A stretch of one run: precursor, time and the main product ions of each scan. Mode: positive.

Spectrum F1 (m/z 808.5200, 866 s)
m/z 152.0072[59]; 219.1751[35]; 220.1784[24]; 241.1572[32]; 370.1748[102]; 371.1783[124]; 372.1805[42]; 589.3456[79]; 590.3488[92]; 808.5162[999]

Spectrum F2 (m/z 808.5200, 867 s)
m/z 242.0974[15]; 370.2111[48]; 371.2451[57]; 372.2354[21]; 588.4656[30]; 589.4146[118]; 590.3234[148]; 752.4324[24]; 790.6365[14]; 808.5093[999]

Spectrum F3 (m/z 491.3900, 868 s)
m/z 358.4445[98]; 403.2379[139]; 406.9467[163]; 431.1356[523]; 432.2882[209]; 433.1831[420]; 456.2082[131]; 473.2215[999]; 474.2240[468]; 483.0295[773]

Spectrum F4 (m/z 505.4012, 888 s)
m/z 407.2618[89]; 420.9884[77]; 445.1903[232]; 447.2897[280]; 459.3729[88]; 461.1432[82]; 487.3102[625]; 488.2953[294]; 497.0691[985]; 505.4080[999]

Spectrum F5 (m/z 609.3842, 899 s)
m/z 135.0811[215]; 181.0826[47]; 307.1118[212]; 311.2954[80]; 327.0598[47]; 355.0707[212]; 363.1728[999]; 364.1758[58]; 419.2368[158]; 439.1994[60]

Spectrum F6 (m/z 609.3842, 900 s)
m/z 283.1585[237]; 363.1169[216]; 419.2677[772]; 475.4556[893]; 549.4108[506]; 551.3513[302]; 553.3868[211]; 573.2519[268]; 591.2637[999]; 592.4650[351]

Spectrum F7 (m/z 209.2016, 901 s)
m/z 100.1383[141]; 139.1414[344]; 149.1076[704]; 151.1441[82]; 152.1009[121]; 153.1403[87]; 167.0606[710]; 182.2179[439]; 191.0776[999]; 192.2222[171]

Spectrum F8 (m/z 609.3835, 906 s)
m/z 283.2415[373]; 419.3550[387]; 475.3771[416]; 479.3803[486]; 510.6561[341]; 549.2492[999]; 551.2023[441]; 590.6556[530]; 591.3754[967]; 592.4678[455]

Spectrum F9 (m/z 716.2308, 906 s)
m/z 223.0645[144]; 237.0803[612]; 267.0010[124]; 281.0523[248]; 285.0105[221]; 299.0630[113]; 341.0190[495]; 355.0711[999]; 359.0295[313]; 429.0916[142]

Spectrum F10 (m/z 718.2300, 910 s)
m/z 373.1631[122]; 429.0678[151]; 430.1467[98]; 431.1143[339]; 445.1761[105]; 446.1651[102]; 447.1071[232]; 669.1447[999]; 683.2432[436]; 700.5777[92]

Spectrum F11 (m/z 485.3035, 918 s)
m/z 137.0963[572]; 164.9209[593]; 181.0845[971]; 195.0995[708]; 223.0971[574]; 239.1280[518]; 256.2633[731]; 325.1607[689]; 353.1924[696]; 425.1807[999]

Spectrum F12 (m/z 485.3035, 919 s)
m/z 209.1424[209]; 353.2315[275]; 359.1369[288]; 411.2026[210]; 425.0635[710]; 427.1188[325]; 466.5393[299]; 467.3388[999]; 468.3259[583]; 476.4398[359]

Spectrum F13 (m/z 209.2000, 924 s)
m/z 139.1722[192]; 149.0385[533]; 151.1727[139]; 152.1918[192]; 153.1471[97]; 167.0443[445]; 182.2250[358]; 191.0813[999]; 192.2298[80]

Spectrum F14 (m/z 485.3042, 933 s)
m/z 123.0420[627]; 164.9215[703]; 181.0825[446]; 223.0953[430]; 329.1737[529]; 330.1768[999]; 343.1889[483]; 344.1923[621]; 353.1930[570]; 425.1833[578]

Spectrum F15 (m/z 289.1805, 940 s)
m/z 106.1265[183]; 191.1181[108]; 227.1564[171]; 229.1438[257]; 231.1721[101]; 243.2151[117]; 247.1993[194]; 261.2195[117]; 271.2283[999]; 272.1312[123]

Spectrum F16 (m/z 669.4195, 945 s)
m/z 425.0891[137]; 481.1233[121]; 537.3687[111]; 569.5197[121]; 584.2237[178]; 606.3406[135]; 609.4489[531]; 611.3367[999]; 613.3966[126]; 651.3074[430]

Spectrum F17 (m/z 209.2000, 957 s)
m/z 135.1361[62]; 139.0477[206]; 149.0130[605]; 151.1833[68]; 153.1580[94]; 163.1652[61]; 167.0879[366]; 182.1977[313]; 191.0724[999]

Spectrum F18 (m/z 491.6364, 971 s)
m/z 403.1460[54]; 431.1858[136]; 432.0903[66]; 433.2323[98]; 447.1349[88]; 459.4561[999]; 473.2465[286]; 474.3377[118]; 483.0268[325]; 483.8712[73]

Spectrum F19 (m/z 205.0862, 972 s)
m/z 105.9896[79]; 121.1023[122]; 129.1038[77]; 131.0851[102]; 135.0810[92]; 159.1172[201]; 163.1117[202]; 177.1276[173]; 187.1123[117]; 205.0868[999]

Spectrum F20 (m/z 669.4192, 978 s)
m/z 423.3123[93]; 483.3217[53]; 539.3727[63]; 569.3625[43]; 609.3978[68]; 611.4337[999]; 651.3018[147]; 652.3931[49]; 669.4144[659]

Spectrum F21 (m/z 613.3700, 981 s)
m/z 444.1825[76]; 445.1842[95]; 499.2419[51]; 500.2446[466]; 501.2480[999]; 556.3079[53]; 557.3102[269]

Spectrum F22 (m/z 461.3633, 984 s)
m/z 85.1138[383]; 99.0817[365]; 141.1154[740]; 149.1220[73]; 155.1450[626]; 288.1338[69]; 289.1356[999]; 303.1603[806]; 307.1660[316]; 321.2117[265]

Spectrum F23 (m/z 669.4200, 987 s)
m/z 173.2120[91]; 353.2318[86]; 427.1990[96]; 523.3441[110]; 581.3712[98]; 593.2554[104]; 609.5930[204]; 611.3874[999]; 625.1579[104]; 651.4025[233]

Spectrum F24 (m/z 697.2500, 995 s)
m/z 311.3632[230]; 509.2222[214]; 567.2448[217]; 612.0427[279]; 637.3895[535]; 639.5647[230]; 653.2269[220]; 678.5117[199]; 679.4663[999]; 680.5635[566]

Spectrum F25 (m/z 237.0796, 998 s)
m/z 105.1340[70]; 177.1995[194]; 179.1129[232]; 194.9814[90]; 201.1798[80]; 209.0848[49]; 218.1615[48]; 219.1985[999]; 220.2299[72]

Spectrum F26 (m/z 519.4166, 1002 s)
m/z 433.9658[169]; 435.1211[137]; 447.2837[127]; 457.1507[157]; 459.2320[551]; 460.3209[172]; 461.2212[468]; 483.3416[249]; 501.4966[999]; 510.7459[205]

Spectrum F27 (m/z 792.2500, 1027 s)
m/z 184.1692[161]; 430.2120[92]; 431.1096[116]; 503.2374[159]; 505.2011[373]; 521.1252[100]; 742.4464[183]; 743.2274[999]; 757.2899[252]; 774.3204[102]

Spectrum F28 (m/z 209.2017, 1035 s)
m/z 113.1318[40]; 124.1300[73]; 135.0585[57]; 139.1176[221]; 149.0044[615]; 151.1079[141]; 152.0829[126]; 163.1521[48]; 166.9414[459]; 191.0675[999]

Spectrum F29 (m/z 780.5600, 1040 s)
m/z 184.0050[999]; 451.2918[113]; 532.3732[414]; 554.3092[167]; 597.5156[191]; 721.6154[148]; 740.5806[323]; 741.7037[166]; 762.7076[50]; 763.6180[127]

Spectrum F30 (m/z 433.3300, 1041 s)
m/z 85.0802[466]; 99.0605[242]; 127.1165[717]; 141.0883[759]; 148.9603[212]; 275.0540[999]; 289.0544[861]; 293.1259[247]; 307.2032[212]; 433.3237[302]

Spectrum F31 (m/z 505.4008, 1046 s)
m/z 404.7152[128]; 445.1593[176]; 447.2121[225]; 449.5425[124]; 459.2047[96]; 469.2292[112]; 487.4560[594]; 488.3800[244]; 496.9085[999]; 497.5591[221]

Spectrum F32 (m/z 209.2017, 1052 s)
m/z 121.0743[60]; 139.1188[306]; 149.0429[545]; 151.1446[128]; 165.1949[41]; 167.1632[487]; 182.1986[483]; 191.1530[999]

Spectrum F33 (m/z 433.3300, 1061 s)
m/z 85.1059[438]; 99.1129[161]; 127.1139[723]; 141.1015[738]; 148.9659[193]; 275.1196[945]; 289.1171[999]; 293.1432[273]; 307.1971[193]; 416.3303[240]

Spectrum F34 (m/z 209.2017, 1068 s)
m/z 139.1313[225]; 149.0480[682]; 152.1352[134]; 153.1871[128]; 163.1711[82]; 166.1568[96]; 167.1187[448]; 173.1369[54]; 182.1873[576]; 191.0175[999]

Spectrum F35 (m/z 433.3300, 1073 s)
m/z 85.0801[464]; 99.1286[197]; 127.1151[619]; 141.1339[845]; 275.0811[999]; 289.1204[907]; 293.1297[246]; 307.2228[268]; 415.2861[260]; 416.2531[204]

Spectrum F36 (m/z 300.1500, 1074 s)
m/z 168.2171[107]; 205.2044[79]; 225.2106[110]; 240.2075[133]; 241.0325[123]; 242.0713[126]; 258.1232[74]; 264.0879[142]; 282.1468[558]; 283.1503[999]

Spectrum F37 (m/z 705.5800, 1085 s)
m/z 184.0739[999]; 185.0774[269]; 186.0783[115]

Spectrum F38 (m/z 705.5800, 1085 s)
m/z 184.0636[999]; 185.0370[261]; 186.0616[95]; 686.5883[44]; 687.5977[138]

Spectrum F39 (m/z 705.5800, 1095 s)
m/z 184.0739[999]; 185.0774[274]; 186.0783[116]

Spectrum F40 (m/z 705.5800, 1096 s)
m/z 184.0230[999]; 185.0218[284]; 186.0233[100]; 687.6282[151]

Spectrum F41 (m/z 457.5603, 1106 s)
m/z 121.0231[999]; 439.3001[41]

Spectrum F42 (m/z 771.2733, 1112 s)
m/z 162.9563[967]; 175.2033[66]; 184.0741[999]; 277.2805[67]; 324.1034[73]; 404.2810[70]; 512.6193[79]; 559.6575[67]; 711.4315[402]; 712.4340[252]

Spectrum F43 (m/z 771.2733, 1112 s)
m/z 711.4232[999]; 712.4131[520]

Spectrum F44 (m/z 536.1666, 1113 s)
m/z 147.0664[168]; 149.0455[440]; 221.0853[135]; 223.0647[99]; 281.0524[999]; 299.0629[578]; 326.9673[151]; 341.0193[160]; 344.9779[166]; 415.0387[417]

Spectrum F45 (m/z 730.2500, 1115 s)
m/z 184.0416[188]; 237.0543[121]; 680.5184[103]; 681.1756[999]

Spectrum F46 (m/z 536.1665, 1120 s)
m/z 147.0661[157]; 149.0452[459]; 221.0849[130]; 223.0642[97]; 281.0520[999]; 299.0624[576]; 326.9666[155]; 341.0190[136]; 344.9772[168]; 415.0379[401]

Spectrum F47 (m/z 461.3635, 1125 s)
m/z 85.1105[365]; 99.1007[419]; 141.1028[740]; 155.1132[559]; 289.1246[999]; 303.1459[889]; 307.1612[330]; 321.1934[275]; 452.9028[83]; 461.3629[210]

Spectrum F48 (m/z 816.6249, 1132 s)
m/z 478.2866[119]; 502.3113[365]; 631.6417[260]; 675.6725[150]; 757.6118[196]; 758.7281[250]; 780.6044[123]; 781.6575[128]; 798.7606[198]; 799.6783[999]

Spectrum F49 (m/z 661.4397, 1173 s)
m/z 493.2522[241]; 549.3151[828]; 605.3780[999]; 661.4400[485]

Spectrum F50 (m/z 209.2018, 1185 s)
m/z 124.1263[82]; 135.0118[71]; 139.0694[282]; 149.0208[675]; 152.1622[182]; 153.1307[167]; 166.1626[58]; 167.0563[378]; 182.1586[669]; 191.0861[999]

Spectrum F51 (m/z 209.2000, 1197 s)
m/z 100.1341[143]; 149.0607[783]; 152.1804[162]; 163.1911[59]; 166.1510[78]; 167.0457[516]; 168.1953[58]; 182.1717[520]; 191.0820[999]; 192.1520[107]

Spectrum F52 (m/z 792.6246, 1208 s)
m/z 104.1072[230]; 184.0740[999]; 262.2537[155]; 478.3299[81]; 774.5758[47]

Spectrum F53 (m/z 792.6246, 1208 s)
m/z 184.0934[156]; 478.3543[315]; 612.6834[314]; 651.5972[494]; 664.2713[211]; 733.5958[573]; 734.7388[405]; 753.8746[117]; 762.4581[115]; 774.6362[999]

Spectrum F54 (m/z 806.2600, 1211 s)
m/z 237.0802[999]; 238.0807[279]; 239.0767[280]; 311.0988[56]

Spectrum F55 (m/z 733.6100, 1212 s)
m/z 184.0485[999]; 185.0320[281]; 186.0412[78]; 714.6497[65]; 715.6204[111]

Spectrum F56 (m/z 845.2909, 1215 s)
m/z 478.3931[253]; 504.3940[434]; 505.3914[176]; 588.5332[198]; 760.6235[999]; 774.7257[382]; 784.6852[474]; 785.6437[233]; 786.5505[82]; 815.5748[90]

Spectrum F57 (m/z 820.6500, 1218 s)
m/z 146.9823[143]; 184.0739[999]; 478.3326[47]; 504.3457[80]; 577.5208[139]; 599.5046[97]; 723.4935[46]; 798.5311[69]

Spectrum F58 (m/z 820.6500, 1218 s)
m/z 184.0339[138]; 761.6127[136]; 762.6267[207]; 782.6601[999]; 783.6524[258]; 803.6761[43]

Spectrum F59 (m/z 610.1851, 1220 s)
m/z 149.0455[140]; 221.0853[313]; 239.0960[83]; 267.0001[128]; 281.0525[214]; 285.0110[188]; 299.0629[117]; 355.0713[999]; 400.9862[150]; 415.0386[109]

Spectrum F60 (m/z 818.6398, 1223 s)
m/z 478.4708[61]; 504.4001[105]; 759.7062[111]; 760.6039[999]; 782.7137[52]; 783.7557[53]; 801.7068[56]; 818.6365[85]

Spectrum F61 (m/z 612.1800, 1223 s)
m/z 149.0454[255]; 221.0852[421]; 223.0816[190]; 281.0523[234]; 285.0104[209]; 287.0076[180]; 355.0712[636]; 356.0721[397]; 357.0689[999]; 402.9841[238]

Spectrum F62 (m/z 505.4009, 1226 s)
m/z 107.9944[212]; 142.1119[213]; 151.0968[366]; 190.8238[196]; 276.1272[219]; 311.1235[235]; 446.2740[999]; 465.9420[239]; 503.4897[305]

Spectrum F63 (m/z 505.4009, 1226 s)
m/z 151.1345[123]; 364.1872[148]; 445.3327[338]; 446.3273[277]; 447.2095[263]; 487.3039[641]; 488.3223[326]; 496.7575[999]; 497.4229[623]; 499.7195[113]

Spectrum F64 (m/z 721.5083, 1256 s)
m/z 184.2321[392]; 283.1927[197]; 589.4301[189]; 636.2968[243]; 661.5072[377]; 663.4875[999]; 702.9636[244]; 703.7935[472]; 704.8549[258]; 705.5328[663]

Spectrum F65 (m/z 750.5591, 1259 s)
m/z 184.0739[999]; 185.0773[221]; 186.0785[73]

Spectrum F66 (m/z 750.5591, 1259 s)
m/z 184.0710[999]; 185.0686[217]; 186.1880[43]; 625.6238[136]; 626.5867[220]; 663.5408[236]; 732.6777[72]; 733.5747[45]

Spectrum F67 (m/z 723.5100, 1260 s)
m/z 599.5910[217]; 608.4839[83]; 663.4868[555]; 664.4919[999]; 665.4888[71]; 705.4922[463]; 706.5786[320]

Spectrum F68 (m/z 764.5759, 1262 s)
m/z 102.1279[999]; 184.0740[85]

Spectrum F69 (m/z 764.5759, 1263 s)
m/z 184.0811[368]; 378.3738[779]; 404.3738[287]; 583.5593[357]; 662.8256[268]; 663.6231[922]; 679.6544[221]; 704.8381[302]; 746.5026[999]; 747.5438[417]

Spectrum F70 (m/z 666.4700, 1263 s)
m/z 441.2129[150]; 442.2153[90]; 496.2702[362]; 497.2739[999]; 498.2771[957]; 552.3357[76]; 553.3364[616]; 554.3393[947]; 609.3976[100]; 610.4020[354]

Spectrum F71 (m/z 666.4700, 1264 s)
m/z 553.3820[72]; 554.3751[106]; 608.5658[51]; 609.6397[464]; 610.4528[999]

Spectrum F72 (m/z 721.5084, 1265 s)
m/z 184.1591[524]; 185.2007[374]; 186.1665[999]; 433.8544[500]; 517.2518[697]; 533.3358[437]; 643.7721[509]; 662.1711[834]; 663.4988[315]; 713.8160[627]

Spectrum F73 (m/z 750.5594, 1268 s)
m/z 184.0740[999]; 185.0772[247]; 186.0791[41]; 551.3270[44]

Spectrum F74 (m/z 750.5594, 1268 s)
m/z 184.1282[999]; 185.0559[184]; 609.6879[304]; 625.6484[286]; 626.6194[405]; 663.5497[250]; 665.3592[191]; 690.3129[214]; 691.7200[276]; 732.9854[344]

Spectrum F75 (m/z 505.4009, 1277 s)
m/z 407.2934[46]; 420.7763[71]; 445.1172[72]; 446.1437[72]; 447.2556[112]; 475.3955[48]; 487.4017[271]; 488.4046[113]; 497.0301[999]; 505.4051[777]

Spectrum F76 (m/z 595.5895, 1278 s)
m/z 537.4730[999]

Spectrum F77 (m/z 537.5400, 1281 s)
m/z 281.2962[457]; 282.2802[999]; 299.3069[957]; 537.5386[160]

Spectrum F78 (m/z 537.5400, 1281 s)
m/z 281.3128[999]; 282.2618[169]; 299.3221[313]; 519.5004[107]

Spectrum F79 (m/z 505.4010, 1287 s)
m/z 389.0681[66]; 417.2042[63]; 420.1364[66]; 445.2057[191]; 447.2185[162]; 469.2077[73]; 487.3733[449]; 488.4149[151]; 496.8251[999]; 497.4307[288]

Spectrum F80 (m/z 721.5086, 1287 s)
m/z 184.0740[999]; 185.0774[114]

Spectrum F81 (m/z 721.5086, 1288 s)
m/z 184.0643[999]; 185.1334[132]; 591.5654[89]; 636.0640[100]; 661.5268[244]; 662.9531[77]; 663.5887[65]; 685.4904[73]; 703.6100[208]; 704.5139[174]

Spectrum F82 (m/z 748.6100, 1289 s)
m/z 184.0111[999]; 185.0068[204]

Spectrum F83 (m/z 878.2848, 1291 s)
m/z 237.0803[999]; 311.0994[55]; 820.5239[43]

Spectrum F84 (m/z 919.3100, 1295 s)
m/z 310.3470[324]; 492.5975[229]; 493.3665[286]; 769.7449[227]; 818.6578[606]; 834.3419[930]; 859.6024[475]; 860.6875[999]; 861.7046[877]; 900.6557[306]

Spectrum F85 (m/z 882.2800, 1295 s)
m/z 163.0615[59]; 237.0801[999]; 238.0807[420]; 239.0767[576]; 240.0776[112]; 241.0737[42]; 313.0961[51]

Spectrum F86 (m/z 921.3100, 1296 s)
m/z 492.4173[348]; 621.5778[341]; 835.6933[312]; 836.6019[221]; 860.9155[999]; 861.7943[282]; 862.8443[510]; 863.8154[297]; 903.8030[753]; 905.0188[432]

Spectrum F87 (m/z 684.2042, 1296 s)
m/z 149.0454[254]; 221.0851[426]; 225.0437[219]; 281.0523[175]; 285.0109[145]; 341.0190[999]; 355.0712[656]; 359.0299[599]; 400.9860[151]; 429.0903[362]

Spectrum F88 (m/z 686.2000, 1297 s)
m/z 149.0455[487]; 221.0852[613]; 341.0190[854]; 342.0196[524]; 343.0167[999]; 355.0711[479]; 357.0687[604]; 359.0299[529]; 361.0274[589]; 431.0882[440]

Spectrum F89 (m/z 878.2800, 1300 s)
m/z 237.0586[166]; 818.6396[45]; 828.6901[163]; 829.3173[999]

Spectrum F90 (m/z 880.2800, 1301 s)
m/z 237.0801[999]; 238.0807[253]; 239.0768[233]; 311.0981[47]

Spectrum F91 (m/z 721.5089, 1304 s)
m/z 161.1375[97]; 184.0738[999]; 189.0613[90]; 195.0474[85]; 298.9341[84]; 369.1754[88]; 426.0976[92]; 510.8990[90]; 517.0868[89]; 551.3271[108]

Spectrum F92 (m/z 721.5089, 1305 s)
m/z 183.9968[463]; 591.4936[418]; 633.3430[267]; 645.3390[228]; 661.4103[712]; 663.4354[495]; 677.4203[233]; 685.6682[413]; 703.4256[999]; 704.4421[444]

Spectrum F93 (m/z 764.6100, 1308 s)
m/z 184.0230[999]; 185.0356[264]; 186.0161[90]

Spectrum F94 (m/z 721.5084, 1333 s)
m/z 122.9746[238]; 128.9569[198]; 128.9627[203]; 174.0805[237]; 184.0733[999]; 254.1482[317]; 340.7521[271]; 361.9189[252]; 362.6669[262]; 545.4438[254]

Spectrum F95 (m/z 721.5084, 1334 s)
m/z 580.6653[280]; 591.3700[246]; 636.2985[222]; 661.5298[999]; 663.3284[618]; 675.5842[207]; 678.8494[209]; 703.5381[987]; 704.5298[441]; 713.0441[219]

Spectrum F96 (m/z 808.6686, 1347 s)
m/z 146.9825[160]; 184.0738[999]; 185.0776[264]; 186.0778[176]; 198.0906[127]; 262.2544[187]; 264.2679[73]; 625.5764[552]; 749.5660[130]; 790.4597[134]

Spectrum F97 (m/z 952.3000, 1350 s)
m/z 237.0583[143]; 681.1763[53]; 902.6609[237]; 903.2993[999]

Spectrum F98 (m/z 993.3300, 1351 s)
m/z 573.4774[98]; 822.3265[146]; 907.8950[311]; 932.2384[190]; 933.5665[206]; 935.5962[157]; 974.7626[227]; 975.6685[999]; 976.7861[428]; 979.1182[134]

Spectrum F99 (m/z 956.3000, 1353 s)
m/z 163.0612[71]; 223.0650[47]; 237.0802[999]; 238.0807[403]; 239.0767[473]; 240.0787[76]; 311.0994[44]

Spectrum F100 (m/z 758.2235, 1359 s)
m/z 147.0661[196]; 149.0454[516]; 221.0851[461]; 225.0437[229]; 281.0522[999]; 299.0627[562]; 341.0190[721]; 355.0710[421]; 359.0299[425]; 415.0382[536]

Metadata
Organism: Homo sapiens
Instrument: LTQ Velos ETD
Material: cerebrospinal fluid
Method: LC-MS/MS lipidomics, positive mode
Clinical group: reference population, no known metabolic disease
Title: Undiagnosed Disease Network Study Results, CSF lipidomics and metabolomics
